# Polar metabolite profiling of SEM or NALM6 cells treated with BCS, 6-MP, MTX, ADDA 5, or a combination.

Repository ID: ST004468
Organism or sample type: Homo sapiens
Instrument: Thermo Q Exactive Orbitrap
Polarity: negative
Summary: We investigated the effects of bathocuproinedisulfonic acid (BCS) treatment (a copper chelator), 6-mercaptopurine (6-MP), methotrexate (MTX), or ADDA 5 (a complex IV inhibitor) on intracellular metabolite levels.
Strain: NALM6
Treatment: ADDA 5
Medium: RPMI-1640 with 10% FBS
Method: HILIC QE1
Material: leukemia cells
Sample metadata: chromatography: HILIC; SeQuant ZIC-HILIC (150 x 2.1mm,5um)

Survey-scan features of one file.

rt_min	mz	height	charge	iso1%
2.75	260.993	6.4e5	-	-
2.75	309.019	6.1e5	-	-
2.75	337.981	5.9e5	-	-
2.75	415.008	5.3e5	1	7
2.75	449.013	5.2e5	-	-
2.75	233.972	5.1e5	-	-
2.75	153.067	5.1e5	-	-
2.75	792.541	4.9e5	-	-
2.75	378.041	4.8e5	-	-
2.75	384.964	4.8e5	-	-
2.75	179.002	4.6e5	-	-
2.75	139.007	4.3e5	-	-
2.75	295.040	4.2e5	-	-
2.78	91.022	2.7e6	-	-
2.78	235.019	5.3e5	-	-
2.83	142.963	4.6e6	-	-
2.88	229.959	7.4e6	-	-
2.88	245.972	7.2e6	1	9
2.88	442.933	5.9e6	1	11
2.88	193.008	4.6e6	1	11
2.88	490.882	4.5e6	1	21
2.88	148.994	3.9e6	-	-
2.88	322.981	3.5e6	-	-
2.88	392.987	3.4e6	1	9
2.88	185.969	2.9e6	-	-
2.88	255.233	2.7e6	1	19
2.88	164.989	2.6e6	-	-
2.88	310.003	2.5e6	-	-
2.88	154.981	2.5e6	-	-
2.88	154.015	2.3e6	-	-
2.88	233.972	1.5e6	-	-
2.88	222.982	1.3e6	-	-
2.88	242.177	1.2e6	-	-
2.88	201.982	1.1e6	-	-
2.88	261.967	1.1e6	-	-
2.88	163.077	1.1e6	-	-
2.88	462.900	9.4e5	-	-
2.88	136.994	9.3e5	-	-
2.88	197.976	8.6e5	-	-
2.88	237.052	8.3e5	-	-
